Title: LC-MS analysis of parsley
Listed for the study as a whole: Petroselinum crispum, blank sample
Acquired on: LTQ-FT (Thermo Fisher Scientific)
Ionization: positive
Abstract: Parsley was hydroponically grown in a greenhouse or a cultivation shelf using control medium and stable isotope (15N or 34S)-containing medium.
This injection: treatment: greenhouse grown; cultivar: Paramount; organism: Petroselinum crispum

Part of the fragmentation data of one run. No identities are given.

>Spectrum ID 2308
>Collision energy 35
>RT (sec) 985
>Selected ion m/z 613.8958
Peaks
438.3772 (100)
355.3550 (95)
597.4332 (84)
570.3399 (77)
485.2381 (66)
484.1583 (59)
422.2339 (55)
271.1962 (54)
411.9123 (50)
331.2935 (49)
391.0841 (44)
596.4271 (35)
595.7355 (28)
598.2929 (28)
481.2571 (24)
408.1142 (21)

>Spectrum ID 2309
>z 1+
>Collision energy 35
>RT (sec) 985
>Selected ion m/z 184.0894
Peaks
165.9747 (100)
86.0244 (58)
155.9890 (27)
111.9287 (20)
137.9642 (17)
125.1150 (16)
139.9947 (16)
143.0099 (9)
147.9957 (9)
142.0338 (8)
122.0029 (6)
166.9091 (6)
105.9726 (5)

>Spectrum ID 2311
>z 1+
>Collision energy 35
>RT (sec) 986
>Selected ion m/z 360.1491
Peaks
324.7792 (100)
342.9477 (63)
342.3219 (16)
288.8849 (11)
306.9611 (7)
179.8724 (6)
126.9882 (6)
258.9393 (6)

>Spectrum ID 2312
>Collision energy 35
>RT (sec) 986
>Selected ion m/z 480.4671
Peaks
462.1241 (100)
404.8840 (57)
417.1051 (52)
317.7795 (47)
289.2248 (35)
382.0508 (34)
391.7356 (34)
361.2932 (32)
346.0996 (31)
284.0596 (25)
272.2762 (24)
247.9686 (21)
351.1802 (19)
319.1938 (18)
383.3526 (17)
450.8056 (16)
436.3783 (15)
420.8872 (14)
368.2151 (14)
375.6801 (12)
196.9777 (12)
354.2329 (11)
166.0925 (11)
304.9444 (10)
340.9504 (10)
173.8887 (10)
327.9843 (9)
272.9247 (8)

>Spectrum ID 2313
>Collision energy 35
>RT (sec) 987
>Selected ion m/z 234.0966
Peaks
216.1159 (100)
206.1394 (44)
189.8600 (31)
217.1586 (23)
188.0555 (22)
122.0181 (16)
198.1285 (12)
189.0138 (8)
192.0387 (8)
93.0690 (6)
192.9818 (5)
219.0990 (5)
190.8230 (5)
206.9892 (5)
144.9919 (4)
171.9703 (4)

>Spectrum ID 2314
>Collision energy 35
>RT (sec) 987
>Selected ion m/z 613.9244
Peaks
484.1732 (100)
355.0753 (36)
596.0262 (32)
437.1480 (32)
210.8399 (21)
358.0714 (17)
444.0336 (17)
283.2208 (12)

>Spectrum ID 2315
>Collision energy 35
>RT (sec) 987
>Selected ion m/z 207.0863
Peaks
150.9788 (100)
189.0065 (92)
133.0978 (67)
144.9545 (30)
129.0105 (24)
161.0886 (24)
126.8838 (24)
178.9497 (20)
146.9319 (17)
175.0559 (16)
184.1761 (15)
170.9410 (15)
88.9724 (14)
191.0846 (12)
176.1670 (8)
162.1105 (8)
110.9323 (7)
130.9565 (7)
123.1352 (5)
83.9315 (5)
190.0706 (5)
82.9563 (5)
100.9029 (5)
163.0632 (4)
176.9945 (4)

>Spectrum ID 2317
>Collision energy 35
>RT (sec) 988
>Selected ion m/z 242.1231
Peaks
224.0078 (100)
196.0449 (74)
197.1664 (38)
224.9897 (34)
128.0391 (21)
84.0192 (17)
144.0070 (13)
183.0411 (12)
189.0131 (11)
206.9923 (9)
129.0394 (9)
206.2248 (8)
181.9596 (6)
152.1004 (5)
84.9721 (4)

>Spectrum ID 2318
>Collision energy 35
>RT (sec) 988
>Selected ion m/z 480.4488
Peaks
461.7921 (100)
382.0127 (59)
433.9094 (50)
318.9914 (43)
391.7043 (36)
462.7221 (36)
380.7780 (31)
266.0447 (30)
295.2984 (30)
383.9956 (30)
420.1591 (28)
436.2586 (28)
287.2851 (27)
322.0712 (26)
289.1109 (26)
404.9967 (26)
307.1442 (22)
350.8357 (21)
434.5206 (21)
216.1509 (18)
346.1160 (17)
414.9353 (16)
376.2376 (16)
333.0253 (13)
300.0186 (13)
317.9235 (12)
276.7505 (12)
437.0654 (11)

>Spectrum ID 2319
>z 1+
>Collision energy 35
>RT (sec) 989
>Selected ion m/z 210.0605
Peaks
192.9888 (100)
104.8949 (12)
193.9461 (10)
122.9027 (5)
120.9774 (4)

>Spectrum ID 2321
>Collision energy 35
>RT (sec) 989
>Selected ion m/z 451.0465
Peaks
391.1504 (100)
433.1008 (70)
316.9880 (38)
244.9975 (32)
419.0762 (22)
393.4706 (17)
274.8948 (13)
314.2386 (11)
405.4995 (11)
432.3387 (10)
323.2924 (9)
301.1174 (7)
289.1013 (7)
359.3640 (6)
365.3046 (5)
415.2110 (5)
354.9359 (5)
307.0086 (5)
211.1074 (4)

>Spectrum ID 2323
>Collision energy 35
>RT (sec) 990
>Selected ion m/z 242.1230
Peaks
223.9432 (100)
196.0442 (68)
197.1292 (39)
224.9078 (32)
128.0703 (26)
83.9420 (21)
182.0977 (9)
183.0475 (8)
188.9214 (8)
214.1914 (8)
129.0220 (7)
84.9867 (7)
144.1602 (6)
151.9859 (6)
200.0340 (4)

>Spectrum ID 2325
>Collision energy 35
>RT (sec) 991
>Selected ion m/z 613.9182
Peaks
484.2544 (100)
597.1145 (28)
466.1625 (26)
479.8898 (24)
552.4644 (23)
291.0518 (19)
437.8057 (18)
596.4299 (16)
421.2479 (15)
290.2249 (15)
360.7949 (12)
578.1962 (11)
595.3102 (10)
553.9530 (8)
447.2058 (8)
443.2515 (6)
463.2820 (6)

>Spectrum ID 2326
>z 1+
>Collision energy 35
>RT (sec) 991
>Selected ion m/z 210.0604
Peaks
193.0212 (100)
104.9849 (12)
194.0402 (10)
120.8926 (5)
122.9183 (5)
138.8998 (4)

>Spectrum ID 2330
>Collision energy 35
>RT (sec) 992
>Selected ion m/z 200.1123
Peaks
181.8797 (100)
183.0277 (39)
153.9602 (22)
172.0155 (15)
156.0145 (15)
151.9857 (15)
164.1059 (15)
121.9880 (14)
126.0526 (10)
127.8551 (9)
157.9860 (9)
112.0662 (9)
133.9572 (9)
145.9687 (7)
137.9157 (5)
136.0785 (5)
140.0307 (5)
170.0023 (5)
83.9205 (4)
158.8880 (4)
129.9569 (4)

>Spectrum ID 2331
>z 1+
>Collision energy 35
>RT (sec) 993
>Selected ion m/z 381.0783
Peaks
363.9082 (100)
338.0844 (20)
320.0280 (20)
346.0078 (15)
253.1439 (13)
201.9992 (10)
219.0801 (8)
251.0974 (5)
247.9674 (5)
291.9816 (5)
220.0396 (4)
277.8336 (4)

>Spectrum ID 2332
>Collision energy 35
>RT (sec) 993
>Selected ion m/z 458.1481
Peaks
412.9805 (100)
394.8912 (38)
376.4447 (12)
377.1370 (11)
440.0612 (7)
358.9442 (6)
362.3124 (4)

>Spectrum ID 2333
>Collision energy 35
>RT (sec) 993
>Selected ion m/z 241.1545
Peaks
196.0806 (100)
128.0957 (30)
83.9680 (20)
223.0614 (15)
143.9969 (14)
168.0922 (6)
213.1448 (6)

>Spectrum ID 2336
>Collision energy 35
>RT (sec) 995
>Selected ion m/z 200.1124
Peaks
181.9878 (100)
183.0474 (35)
154.1170 (26)
152.0197 (18)
140.1385 (16)
126.0120 (11)
164.0559 (10)
122.1165 (10)
191.1051 (10)
111.9374 (9)
172.0372 (8)
110.9821 (6)
155.9838 (5)
158.8940 (4)
128.0609 (4)

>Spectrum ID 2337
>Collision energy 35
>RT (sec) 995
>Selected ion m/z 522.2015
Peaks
504.1072 (100)
325.2139 (91)
342.3408 (74)
330.1220 (30)
423.9407 (30)
343.0142 (17)
505.0947 (17)
322.3223 (15)
420.0132 (12)
162.9381 (10)
187.1951 (10)
446.0400 (10)
486.9901 (9)
447.0655 (7)

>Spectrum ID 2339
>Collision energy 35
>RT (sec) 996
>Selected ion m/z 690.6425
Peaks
497.2274 (100)
555.9667 (85)
558.4290 (82)
672.4440 (80)
629.9946 (71)
645.9689 (52)
460.1940 (45)
407.0154 (42)
348.0471 (39)
540.7148 (32)

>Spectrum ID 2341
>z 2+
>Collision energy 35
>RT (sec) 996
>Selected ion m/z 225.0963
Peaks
206.9951 (100)
209.0573 (45)
208.0212 (27)
184.0982 (11)
147.0927 (11)
104.8659 (10)
179.0185 (9)
211.0262 (8)
197.1994 (8)
163.0117 (7)
183.1753 (7)
137.0103 (6)
189.9766 (6)
168.8454 (6)
181.0013 (5)
189.0799 (4)

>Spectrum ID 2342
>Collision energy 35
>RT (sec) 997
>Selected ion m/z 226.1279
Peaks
208.9176 (100)
208.1586 (70)
162.9125 (13)
190.9795 (13)
180.0417 (7)

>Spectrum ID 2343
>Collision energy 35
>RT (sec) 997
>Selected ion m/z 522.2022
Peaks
324.9052 (100)
504.5871 (26)
289.0105 (18)
424.1630 (17)
360.0612 (17)
447.1326 (14)
486.7599 (14)
426.1570 (13)
502.6581 (12)
343.2521 (11)
339.2203 (8)
484.2034 (8)
485.9704 (8)
439.3825 (6)
357.8369 (5)
370.9700 (5)
462.5489 (5)
377.2606 (4)

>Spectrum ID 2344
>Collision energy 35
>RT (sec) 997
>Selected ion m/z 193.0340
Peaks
147.0011 (100)
157.0338 (65)
174.9303 (33)
129.0359 (10)

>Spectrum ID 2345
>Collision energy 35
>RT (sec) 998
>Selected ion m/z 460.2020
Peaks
415.1161 (100)
279.7029 (49)
442.3037 (32)
298.0678 (29)
362.1549 (22)
326.1033 (21)
414.0307 (14)
424.8550 (14)
328.2766 (13)
393.0107 (13)
339.2784 (11)
288.8180 (10)
378.8090 (10)
270.9189 (8)
406.4944 (8)
416.0434 (8)
397.0398 (7)
342.9920 (6)
398.1423 (6)
181.0304 (6)
249.2439 (5)
342.0481 (5)
260.7504 (4)

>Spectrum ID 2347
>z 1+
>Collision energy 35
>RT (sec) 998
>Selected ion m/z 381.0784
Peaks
362.8867 (100)
319.0573 (49)
200.8983 (38)
251.0702 (35)
218.8985 (31)
290.9712 (14)
345.0110 (14)
252.0695 (7)
247.0086 (7)
337.0976 (6)
274.9033 (5)
305.0330 (4)

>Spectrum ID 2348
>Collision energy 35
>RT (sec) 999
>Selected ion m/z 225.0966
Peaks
207.0251 (100)
208.9821 (59)
207.9971 (23)
105.0031 (17)
197.1457 (13)
188.9699 (12)
183.9213 (11)
179.1386 (11)
87.0538 (8)
183.0771 (8)
137.0260 (8)
180.9024 (7)
147.1190 (6)
143.0766 (5)
210.8602 (4)

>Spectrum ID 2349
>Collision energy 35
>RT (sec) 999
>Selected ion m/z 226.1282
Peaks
208.8894 (100)
208.1535 (71)
190.8641 (14)
162.9680 (7)
180.0634 (6)

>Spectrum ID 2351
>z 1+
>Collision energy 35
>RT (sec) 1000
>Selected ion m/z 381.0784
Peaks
363.9976 (100)
320.0630 (27)
338.0360 (17)
291.9705 (16)
253.0756 (15)
346.9622 (14)
345.9656 (12)
220.0357 (11)
336.1584 (10)
266.1674 (8)
252.2900 (7)
322.9665 (6)
276.1297 (6)
291.0479 (5)
248.0271 (5)
218.8554 (5)
202.0810 (4)
